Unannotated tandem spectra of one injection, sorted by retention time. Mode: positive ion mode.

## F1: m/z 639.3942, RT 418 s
mass/charge	Height
89.061	1
121.067	1
133.088	2
177.115	1
247.209	1
291.237	1
636.384	1
636.885	1
637.389	1
639.393	100

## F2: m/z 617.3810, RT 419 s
mass/charge	Height
89.061	1
102.069	1
121.067	1
124.083	1
133.089	2
177.116	1
247.210	1
291.236	1
477.998	1
540.016	2
558.027	1
574.322	1
574.825	1
614.370	1
614.870	1
615.375	1
617.379	100

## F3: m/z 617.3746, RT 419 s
mass/charge	Height
89.060	1
102.069	1
121.065	1
133.087	2
177.114	1
247.208	1
291.234	1
413.981	1
476.001	1
477.994	1
540.012	2
558.020	1
574.320	1
614.365	2
614.865	1
615.367	1
617.374	100

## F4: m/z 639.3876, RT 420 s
mass/charge	Height
89.061	1
121.065	1
133.087	2
177.115	1
247.206	1
291.233	1
596.338	1
636.377	1
636.882	1
639.387	100

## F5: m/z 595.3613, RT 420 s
mass/charge	Height
89.061	1
121.066	1
133.087	1
165.093	1
177.114	1
247.207	1
291.233	1
552.311	1
592.352	1
592.852	1
593.353	1
595.360	100

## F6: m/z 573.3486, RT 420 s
mass/charge	Height
89.061	2
121.066	2
133.087	2
147.082	1
177.113	1
247.207	1
451.233	1
530.293	1
530.796	1
570.336	2
570.839	1
571.340	1
573.347	100

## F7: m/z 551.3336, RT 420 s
mass/charge	Height
89.061	2
121.066	2
124.082	1
133.088	2
177.113	1
247.207	1
451.233	1
508.277	1
548.324	1
548.827	2
549.322	1
551.333	100

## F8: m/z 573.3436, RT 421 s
mass/charge	Height
89.061	1
121.066	1
133.085	2
177.113	1
530.289	1
570.336	2
570.836	2
571.342	1
571.839	1
573.343	100

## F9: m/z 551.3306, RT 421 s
mass/charge	Height
89.059	1
121.065	1
133.086	1
177.111	1
247.207	1
451.232	1
508.270	1
548.319	2
548.821	2
549.329	1
551.329	100

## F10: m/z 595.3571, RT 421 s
mass/charge	Height
89.060	1
121.066	1
133.085	2
135.082	1
144.078	1
177.112	1
247.207	1
451.228	1
529.818	1
532.286	1
592.350	2
592.846	1
593.361	1
593.854	1
595.357	100

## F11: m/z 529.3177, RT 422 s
mass/charge	Height
89.060	1
121.065	1
133.085	1
177.113	1
247.205	1
287.145	1
291.234	1
466.246	1
486.263	1
526.309	2
526.814	2
527.317	1
529.316	100

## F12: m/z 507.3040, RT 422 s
mass/charge	Height
89.061	2
93.070	1
121.065	2
133.086	2
155.068	1
165.092	1
177.114	1
189.043	1
199.092	1
243.120	1
247.208	1
271.152	1
287.147	1
331.171	1
375.196	1
407.206	1
451.231	1
463.256	1
464.251	1
464.754	1
504.295	2
504.794	3
505.299	1
507.304	100

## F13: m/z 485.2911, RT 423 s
mass/charge	Height
89.061	1
121.066	2
133.088	1
155.067	1
156.072	1
171.064	1
177.112	1
186.089	1
199.093	1
243.120	1
247.202	1
259.117	1
277.100	1
287.145	1
303.146	1
315.180	1
331.174	1
375.197	1
419.220	1
422.215	1
435.220	1
460.268	1
463.261	1
481.258	1
482.282	4
482.784	3
483.285	1
485.290	100

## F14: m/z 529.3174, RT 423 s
mass/charge	Height
89.060	1
121.065	1
133.086	1
147.084	1
149.094	1
166.094	1
170.094	1
177.111	1
227.128	1
247.202	1
271.148	1
291.231	1
301.163	1
375.201	1
405.218	1
407.196	1
419.220	1
486.268	1
495.257	1
507.285	1
526.305	2
526.644	1
526.810	2
527.308	1
527.810	1
529.316	100

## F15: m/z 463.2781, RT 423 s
mass/charge	Height
85.099	1
89.060	2
111.042	1
121.064	2
133.085	2
147.081	1
165.093	1
169.083	1
171.063	1
183.101	1
199.095	2
200.100	1
243.119	2
247.207	1
259.111	1
271.155	1
287.152	2
288.156	1
303.145	1
315.177	1
331.175	1
332.179	1
375.200	1
407.210	1
419.228	1
420.230	1
460.269	6
460.766	3
461.269	2
463.278	100

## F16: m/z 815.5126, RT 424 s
mass/charge	Height
815.512	100

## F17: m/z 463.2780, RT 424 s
mass/charge	Height
121.066	3
155.068	3
156.077	1
171.064	2
185.075	1
186.088	2
189.043	1
199.097	2
200.102	2
207.055	1
214.118	1
215.088	1
233.071	1
243.121	2
257.138	1
271.148	2
272.158	1
273.122	1
274.141	1
287.146	4
303.149	1
315.180	1
331.173	1
332.185	1
347.170	1
375.200	3
391.194	2
419.224	1
435.226	2
460.269	7
460.770	6
461.269	2
463.277	100

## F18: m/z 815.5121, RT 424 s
mass/charge	Height
815.513	100

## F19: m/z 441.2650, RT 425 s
mass/charge	Height
89.060	3
119.085	2
121.065	9
122.068	2
127.037	3
155.069	2
163.118	2
171.061	3
199.097	5
200.101	2
207.060	3
214.121	3
215.088	2
227.131	2
233.071	3
243.120	4
244.127	2
251.078	2
259.117	3
271.153	5
287.147	4
315.179	2
331.171	5
332.171	2
347.171	2
375.196	3
394.233	2
416.748	2
419.227	2
435.222	2
438.258	15
438.755	19
439.255	4
441.265	100

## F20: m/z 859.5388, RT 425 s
mass/charge	Height
858.520	1
859.538	100

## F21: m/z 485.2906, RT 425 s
mass/charge	Height
80.056	3
121.066	4
287.148	3
291.230	3
482.783	2
483.790	3
485.289	100

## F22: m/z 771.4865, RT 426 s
mass/charge	Height
771.486	100

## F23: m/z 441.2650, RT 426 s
mass/charge	Height
71.088	9
243.127	8
251.083	8
438.259	9
438.758	12
441.263	100

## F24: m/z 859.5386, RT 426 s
mass/charge	Height
785.503	1
822.994	1
856.533	1
857.535	1
859.539	100

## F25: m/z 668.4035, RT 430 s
mass/charge	Height
116.072	1
133.083	3
177.115	2
261.217	2
305.246	2
495.251	1
648.380	2
648.716	2
665.391	2
665.890	1
668.401	100

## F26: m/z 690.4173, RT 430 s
mass/charge	Height
89.062	4
133.084	3
687.450	3
688.060	2
688.899	1
690.415	100

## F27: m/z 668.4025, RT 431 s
mass/charge	Height
624.883	2
625.367	2
668.403	100

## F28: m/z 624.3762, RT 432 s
mass/charge	Height
393.972	2
455.987	3
475.997	2
477.990	5
540.007	11
558.018	4
622.029	100
624.378	7

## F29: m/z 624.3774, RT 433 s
mass/charge	Height
393.974	3
455.989	2
475.996	3
477.989	5
540.006	11
558.017	4
622.029	100
624.376	4

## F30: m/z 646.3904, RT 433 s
mass/charge	Height
602.860	4
643.871	6
644.029	12
644.375	9
646.390	100

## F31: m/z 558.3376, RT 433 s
mass/charge	Height
116.070	17
556.324	19
558.335	100

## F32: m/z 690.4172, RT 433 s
mass/charge	Height
121.064	2
133.087	3
177.116	4
687.908	2
688.408	2
690.416	100

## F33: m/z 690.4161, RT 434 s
mass/charge	Height
87.045	2
133.085	2
291.232	2
638.881	3
687.435	3
690.417	100

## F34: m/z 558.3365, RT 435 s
mass/charge	Height
442.254	4
535.977	5
539.275	4
556.319	6
556.646	5
558.339	100

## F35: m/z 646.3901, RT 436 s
mass/charge	Height
305.254	4
609.359	5
643.374	4
644.010	12
644.360	4
644.862	6
646.391	100

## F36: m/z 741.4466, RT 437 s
mass/charge	Height
116.072	7
117.075	2
704.408	2
737.516	2
738.504	28
739.425	5
739.518	6
741.451	100

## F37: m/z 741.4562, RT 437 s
mass/charge	Height
675.396	15
737.483	20
738.504	100
739.429	36
739.503	47

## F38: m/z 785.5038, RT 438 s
mass/charge	Height
375.195	1
718.923	1
783.444	1
785.503	100

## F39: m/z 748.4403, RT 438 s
mass/charge	Height
681.418	4
682.418	4
718.932	4
719.427	6
746.424	6
748.437	100

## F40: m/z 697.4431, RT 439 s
mass/charge	Height
116.070	4
660.883	1
694.490	2
695.347	1
695.399	1
697.448	100

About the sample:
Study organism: Homo sapiens
Acquired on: maXis
Study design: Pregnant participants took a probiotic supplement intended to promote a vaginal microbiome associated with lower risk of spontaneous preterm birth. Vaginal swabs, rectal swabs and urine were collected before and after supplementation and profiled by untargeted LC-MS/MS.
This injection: method: C18 RP-UHPLC, positive, Bruker maXis Impact
Data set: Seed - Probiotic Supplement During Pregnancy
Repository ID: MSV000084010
